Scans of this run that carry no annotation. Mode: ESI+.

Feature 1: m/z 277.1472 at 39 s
84.048|20
86.101|35
112.045|19
121.111|23
129.105|19
131.088|37
132.105|78
138.055|24
140.068|23
140.106|20
149.054|20
156.109|22
157.097|32
159.110|18
171.117|19
212.125|27
230.141|54
252.129|28
258.135|100
260.150|35
262.115|47
277.146|69

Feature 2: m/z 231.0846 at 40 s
84.049|20
86.099|60
113.961|11
129.101|15
150.044|11
158.082|16
159.094|8
164.986|16
168.044|13
186.100|17
191.087|14
192.968|11
197.039|14
202.056|10
207.041|12
212.098|11
215.163|13
219.030|8
223.094|15
223.136|13
224.091|11
231.086|100

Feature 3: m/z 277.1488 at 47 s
86.063|16
88.038|19
95.085|16
116.102|15
132.104|19
144.101|43
145.048|14
146.077|17
157.095|36
159.072|38
161.070|38
189.042|13
196.142|23
210.110|27
212.129|19
214.147|22
230.139|93
231.149|14
244.027|15
258.136|100
260.147|30
277.145|50

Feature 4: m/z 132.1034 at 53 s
84.963|10
86.098|100
103.056|14
117.056|8
120.095|14
122.017|7
132.103|85

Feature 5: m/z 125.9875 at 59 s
84.961|100
125.985|13

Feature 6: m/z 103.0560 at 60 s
84.960|12
88.027|15
103.054|100

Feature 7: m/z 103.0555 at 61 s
84.963|33
88.026|12
103.056|100

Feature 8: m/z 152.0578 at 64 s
132.957|7
135.030|19
136.037|5
143.010|5
147.036|6
152.058|100

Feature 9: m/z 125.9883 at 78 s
84.962|100
98.982|8
112.966|10
120.986|12

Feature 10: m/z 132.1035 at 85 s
84.963|9
86.099|100
103.060|10
104.046|12
104.909|7
110.978|13
113.060|10
130.020|11
132.104|77

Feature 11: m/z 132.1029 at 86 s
85.965|7
86.098|100
87.099|11
93.023|9
132.105|89

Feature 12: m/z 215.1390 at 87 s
100.078|10
116.072|5
125.987|8
127.090|7
133.013|5
138.061|8
152.934|11
167.973|6
170.080|13
172.062|8
178.088|11
191.968|5
193.025|12
193.122|10
198.074|12
198.118|42
200.134|9
201.941|8
215.142|100

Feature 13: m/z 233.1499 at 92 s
86.101|4
126.048|6
132.103|26
141.068|5
143.118|4
144.993|6
158.969|5
171.899|5
181.001|5
187.147|33
191.948|4
192.973|4
196.139|6
198.074|3
198.100|5
200.020|8
209.061|3
213.076|5
215.137|11
216.117|7
217.103|4
233.153|100

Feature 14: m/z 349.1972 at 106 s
81.036|20
86.101|16
105.068|22
127.052|16
150.091|45
186.112|48
187.119|20
196.091|16
204.122|16
216.098|23
217.077|16
219.128|16
228.131|19
276.077|16
295.165|89
296.173|22
313.181|52
315.159|20
331.185|33
347.157|24
347.185|35
349.194|100

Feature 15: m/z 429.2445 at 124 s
86.100|4
127.089|3
129.104|4
197.096|5
209.127|3
211.111|7
215.140|6
217.118|3
225.086|5
229.154|5
239.103|5
314.172|7
316.159|17
373.174|4
391.191|4
409.213|7
412.215|6
414.223|3
427.175|4
427.218|8
427.256|7
429.246|100

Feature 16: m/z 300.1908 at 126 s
75.030|4
84.050|5
86.099|16
116.073|20
136.062|13
137.047|7
141.104|14
145.033|9
147.113|9
163.043|27
169.098|34
170.061|5
170.090|5
187.109|7
189.127|6
227.173|8
229.153|48
230.158|8
282.140|5
283.158|6
298.178|11
300.187|100

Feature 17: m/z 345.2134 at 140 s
86.098|72
116.074|20
118.089|11
120.082|12
132.102|14
166.088|15
169.100|32
186.124|54
187.105|13
200.138|12
201.122|13
214.120|100
215.106|11
228.134|24
229.119|20
229.141|20
246.143|16
253.082|11
327.206|28
328.198|18
343.195|18
345.212|57

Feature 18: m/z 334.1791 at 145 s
86.098|68
116.073|58
120.085|70
129.104|25
136.078|31
173.132|77
185.124|32
201.124|100
202.124|32
215.139|56
216.145|26
217.133|32
219.136|47
233.118|28
233.153|66
237.124|25
253.132|27
263.139|62
290.154|25
325.692|31
332.222|56
334.176|97

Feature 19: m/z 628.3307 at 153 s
127.088|3
138.055|3
141.068|4
141.103|5
155.081|9
186.124|19
187.072|11
197.128|6
213.124|7
214.123|5
243.133|10
257.132|4
284.125|32
285.124|6
302.135|3
309.143|5
318.170|8
415.218|100
416.221|15
497.241|7
626.339|4
628.328|78

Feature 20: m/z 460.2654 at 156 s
86.100|20
87.100|12
116.072|34
173.094|14
178.087|17
182.076|11
186.116|11
196.093|16
200.137|13
203.101|17
214.109|18
215.139|30
228.127|14
229.153|24
230.136|14
231.094|12
343.205|12
344.181|31
345.188|12
457.270|20
458.265|17
460.266|100

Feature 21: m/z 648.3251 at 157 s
136.076|18
202.084|19
203.080|16
213.125|32
230.144|14
231.135|100
232.133|16
235.105|22
270.131|18
299.130|19
300.141|18
314.174|32
345.107|20
346.144|17
350.181|15
377.176|16
392.164|14
461.713|17
645.331|36
646.333|24
646.351|23
646.393|23

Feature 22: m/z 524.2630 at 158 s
86.099|6
116.073|7
142.088|5
177.105|6
196.101|6
200.108|5
202.121|7
226.112|6
244.122|9
263.145|6
335.206|5
345.185|8
381.215|20
391.182|6
409.201|17
410.204|7
488.242|6
506.252|6
521.253|7
521.289|7
522.261|22
524.260|100

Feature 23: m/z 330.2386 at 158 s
86.099|55
87.098|12
110.074|13
116.073|43
154.088|12
171.150|54
172.137|13
173.128|53
195.139|12
199.145|100
201.124|35
213.159|51
229.154|32
231.170|22
245.183|16
249.100|12
311.196|29
312.200|18
321.651|12
328.162|17
328.224|91
330.235|51

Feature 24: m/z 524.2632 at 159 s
116.073|17
120.081|12
136.076|9
178.091|12
208.096|9
217.116|6
226.105|9
244.119|9
307.211|7
314.174|8
317.202|7
325.159|10
345.183|9
381.213|13
409.214|11
410.201|6
440.226|7
488.234|10
506.245|9
522.255|8
522.284|9
524.262|100

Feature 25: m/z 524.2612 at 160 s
86.099|9
116.072|15
120.083|10
136.078|8
178.089|12
202.122|11
208.095|11
217.117|7
226.110|10
244.115|14
317.205|10
325.159|10
345.180|14
381.218|7
391.191|7
409.201|13
440.219|8
508.267|6
521.280|9
522.254|15
522.299|13
524.259|100

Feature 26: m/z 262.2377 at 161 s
87.103|5
102.041|3
116.070|6
120.083|3
141.130|2
147.115|3
152.119|3
170.117|2
172.075|4
176.117|2
182.085|2
187.122|2
190.058|2
190.109|3
205.109|3
218.076|5
218.122|2
221.104|2
227.149|2
229.074|2
252.107|2
262.236|100

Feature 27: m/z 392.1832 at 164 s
86.100|77
120.082|66
128.110|26
129.103|22
136.076|52
181.097|74
187.095|20
209.094|61
210.093|21
227.100|21
227.174|22
229.119|54
235.144|29
249.126|34
263.138|100
275.142|21
277.115|30
308.194|21
372.127|21
374.171|57
390.202|25
392.181|62

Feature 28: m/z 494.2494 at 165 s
86.100|11
116.070|11
120.079|10
136.079|9
159.094|7
178.087|17
196.101|13
200.131|9
213.123|8
214.112|13
215.139|10
229.153|8
245.133|8
247.145|15
297.158|14
309.132|8
345.176|13
379.187|22
440.224|7
491.288|16
492.250|13
494.251|100

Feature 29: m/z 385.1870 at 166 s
116.072|20
120.083|13
123.035|9
123.057|53
127.087|21
129.105|8
139.053|10
151.986|8
155.082|72
157.097|8
203.110|7
215.139|7
240.169|12
256.168|13
263.139|13
264.145|8
268.163|55
269.170|17
383.121|15
383.182|38
383.228|27
385.186|100

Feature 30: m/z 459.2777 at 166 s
86.097|15
116.071|22
129.105|20
133.085|22
136.076|23
177.115|19
202.081|16
215.141|41
217.150|18
229.159|19
233.148|15
243.135|16
247.108|17
328.188|33
337.184|20
342.228|15
415.258|17
440.176|15
456.753|16
457.231|17
457.270|43
459.275|100

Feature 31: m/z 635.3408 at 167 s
86.100|6
98.061|5
181.099|5
211.106|6
211.146|6
213.126|5
217.118|32
218.125|6
226.122|6
267.123|5
280.127|5
314.171|100
315.180|19
362.206|12
370.212|5
419.248|5
427.255|11
617.325|11
632.298|8
633.299|8
633.331|8
635.338|53

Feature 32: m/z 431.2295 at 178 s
86.098|47
116.072|49
120.084|71
126.056|29
130.067|41
136.079|23
137.084|21
141.103|42
153.107|23
169.098|100
185.168|22
199.147|20
205.063|21
213.123|30
217.134|25
217.160|49
245.127|20
263.141|27
264.147|26
299.182|23
316.167|87
429.213|35

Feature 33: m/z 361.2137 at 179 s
86.099|100
102.059|40
110.074|68
116.072|75
120.082|51
121.104|34
160.133|50
183.094|36
187.098|35
213.122|73
217.136|42
229.148|40
234.121|33
235.117|31
240.151|33
245.132|61
251.151|53
263.141|58
337.209|31
342.176|31
342.211|35
346.199|35

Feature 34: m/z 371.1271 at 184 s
86.098|2
110.072|3
116.075|3
117.074|2
126.091|3
140.071|4
141.076|2
148.077|19
158.091|2
166.087|100
167.089|12
200.037|4
215.148|2
226.164|3
228.033|9
254.156|5
255.170|3
273.161|9
291.170|50
292.175|12
293.175|3
371.132|3

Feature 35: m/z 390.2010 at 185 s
86.099|7
116.072|6
120.083|4
147.115|5
166.058|4
166.087|7
173.121|4
180.065|5
213.124|5
247.138|13
273.127|4
291.167|11
292.186|5
293.142|13
294.150|6
295.147|6
313.151|26
319.177|4
337.163|4
371.127|4
388.218|9
390.198|100

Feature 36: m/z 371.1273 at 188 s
86.099|11
116.075|8
120.081|5
126.057|4
148.077|15
156.081|6
166.087|100
167.085|5
189.135|5
198.093|5
198.115|10
200.040|9
208.061|11
228.033|11
253.132|4
255.171|14
273.156|12
291.167|43
292.165|5
355.210|5
369.228|6
371.128|5

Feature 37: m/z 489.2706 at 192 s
86.095|19
120.083|21
136.077|13
145.061|15
156.081|13
168.107|15
173.132|14
175.114|13
190.053|13
201.122|16
211.148|16
259.106|39
263.138|24
293.208|28
349.138|14
372.197|20
406.235|15
463.236|13
465.143|17
477.752|13
487.256|14
489.275|100

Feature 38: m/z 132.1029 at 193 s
86.099|80
87.107|13
99.004|6
132.104|100

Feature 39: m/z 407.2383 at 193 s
86.099|32
104.052|19
111.082|27
120.082|100
128.110|62
132.106|32
155.088|25
187.143|25
245.179|32
248.102|26
249.123|32
274.115|21
287.194|60
305.686|17
314.113|20
325.154|23
325.201|19
371.140|19
371.212|19
389.208|16
405.204|33
407.234|50

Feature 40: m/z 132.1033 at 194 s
86.099|100
88.979|3
106.038|5
113.964|2
132.104|55

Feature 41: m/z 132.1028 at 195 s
86.099|100
88.016|6
113.962|13
132.102|87

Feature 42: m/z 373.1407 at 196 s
132.100|13
133.036|15
149.082|11
150.092|44
162.041|10
166.087|35
168.103|100
169.078|10
171.064|10
183.148|12
187.093|12
188.070|12
228.127|12
229.153|32
263.133|11
275.172|11
291.177|17
293.189|71
294.188|10
356.677|11
364.221|10
371.248|10

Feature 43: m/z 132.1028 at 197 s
86.099|75
100.945|6
108.963|7
132.104|100

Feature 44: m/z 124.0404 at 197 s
84.965|8
100.945|7
124.040|100

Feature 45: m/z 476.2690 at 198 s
86.100|4
116.074|6
120.083|11
130.051|100
157.100|4
173.098|4
180.103|8
181.104|4
215.137|9
217.133|5
229.161|7
263.139|5
303.170|10
307.117|4
358.214|7
364.241|4
373.206|4
414.167|4
473.241|5
473.288|8
474.273|6
476.275|18

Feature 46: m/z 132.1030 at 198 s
86.099|99
87.103|6
132.104|100

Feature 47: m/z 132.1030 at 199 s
86.098|100
113.963|13
114.092|7
121.018|7
132.100|69

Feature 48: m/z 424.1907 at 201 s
86.099|5
120.078|4
124.076|9
138.094|4
168.141|7
180.103|91
181.109|15
196.064|5
196.134|11
303.170|100
304.171|31
310.174|10
329.143|6
359.134|6
377.139|11
378.140|7
387.260|4
404.246|4
408.213|8
422.179|8
422.289|7
424.192|10

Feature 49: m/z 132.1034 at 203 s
86.098|74
109.961|3
113.967|13
120.024|4
132.101|100

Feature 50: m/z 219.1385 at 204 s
113.096|7
137.058|4
149.063|5
149.097|9
155.011|5
162.057|5
174.044|6
177.094|24
178.146|6
190.041|6
191.106|10
197.095|11
203.099|6
206.127|8
208.007|5
208.080|8
210.152|5
213.072|7
217.102|4
219.137|100

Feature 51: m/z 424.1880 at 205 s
116.073|10
120.083|10
123.077|8
180.103|60
181.105|10
199.148|7
218.056|9
236.058|11
254.072|12
281.126|13
303.170|100
304.173|21
310.179|8
327.131|23
328.130|8
351.227|7
361.148|8
379.156|10
422.173|8
422.222|9
422.290|11
424.184|97

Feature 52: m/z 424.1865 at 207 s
86.096|4
116.070|12
180.061|6
180.099|20
197.132|5
218.090|6
266.094|5
303.170|18
304.177|10
327.134|26
351.221|4
353.246|12
361.141|5
371.259|8
379.154|5
387.218|4
389.268|19
407.215|5
422.179|6
422.234|5
422.292|12
424.186|100

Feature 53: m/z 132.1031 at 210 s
86.100|100
87.098|11
104.007|7
106.080|6
132.103|94

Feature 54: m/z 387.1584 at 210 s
116.072|6
121.090|3
126.094|2
134.099|5
166.087|2
180.103|100
181.106|11
189.120|3
213.125|3
245.130|2
249.160|2
273.119|4
302.230|3
305.187|18
306.188|3
327.146|3
353.246|3
365.154|2
371.258|6
385.172|4
385.219|8
385.253|3

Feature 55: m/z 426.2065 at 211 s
116.071|3
120.082|2
135.080|2
180.103|100
181.106|8
182.047|2
305.184|52
306.189|10
371.256|3
379.173|2
389.263|4
409.191|2
424.185|30
426.209|4

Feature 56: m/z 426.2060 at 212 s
116.074|4
126.094|4
134.097|3
135.106|3
138.097|4
153.064|3
180.072|5
180.102|100
181.109|9
182.106|3
224.128|3
303.179|3
305.185|38
306.192|6
327.140|4
328.134|3
353.246|8
371.256|4
389.271|4
424.186|18
424.249|4
426.202|3

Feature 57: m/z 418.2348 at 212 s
112.074|7
120.085|6
133.084|5
138.055|6
147.115|6
166.096|6
180.104|5
193.097|14
249.161|11
250.164|7
261.134|5
275.182|10
293.147|5
294.156|25
300.163|5
319.159|7
321.183|6
331.228|6
338.170|6
409.231|5
416.248|8
418.230|100

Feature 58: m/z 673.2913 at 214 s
170.058|2
173.096|2
180.109|2
225.095|2
249.125|2
271.140|2
285.158|2
333.176|3
343.165|16
344.173|35
345.173|10
350.172|2
419.233|2
469.261|6
470.263|2
548.206|9
549.214|2
670.392|1
671.201|1
671.287|2
671.388|2
673.291|100

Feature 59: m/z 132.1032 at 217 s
85.010|4
86.099|70
113.968|12
117.049|5
122.028|5
132.103|100

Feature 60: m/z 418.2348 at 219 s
116.072|7
120.082|9
132.106|8
144.082|8
188.074|8
200.121|7
213.165|9
227.118|12
249.159|7
265.266|6
285.149|7
295.171|7
321.176|7
341.216|8
349.221|7
358.166|8
379.129|9
385.254|6
402.208|17
416.206|13
416.249|16
418.230|100

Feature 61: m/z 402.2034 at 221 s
116.068|26
121.088|21
123.080|22
131.088|30
155.081|30
167.069|26
177.093|25
178.064|25
183.123|22
185.126|22
202.123|100
230.119|94
268.141|21
269.192|33
279.147|23
287.132|52
297.148|20
351.244|20
381.141|25
383.253|23
400.206|45
402.204|60

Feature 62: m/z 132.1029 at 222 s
86.099|100
97.992|4
113.949|3
113.964|9
122.025|4
132.103|88

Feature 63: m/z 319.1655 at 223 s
134.060|16
135.069|10
135.120|7
148.076|77
166.086|100
167.088|15
176.141|10
178.087|6
194.082|86
195.082|11
212.151|7
259.144|8
273.158|32
274.161|12
291.170|10
300.157|7
301.156|65
302.158|14
307.142|7
317.131|11
317.202|9
319.164|76

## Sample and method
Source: Mus musculus
Acquired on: maXis
Study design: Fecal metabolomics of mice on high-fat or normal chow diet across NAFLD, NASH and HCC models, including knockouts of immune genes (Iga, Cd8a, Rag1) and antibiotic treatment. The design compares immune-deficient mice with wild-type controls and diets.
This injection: health: Colon, NASH, obese, CD8KO; treatment: high-fat diet; strain: C57Bl/6; method: reverse phase C18, ESI positive, maXis Impact HD; material: feces; antibiotics: none; time: 11 months; genotype: Cd8a knockout; extract: ethanol-water (9:1)
Title: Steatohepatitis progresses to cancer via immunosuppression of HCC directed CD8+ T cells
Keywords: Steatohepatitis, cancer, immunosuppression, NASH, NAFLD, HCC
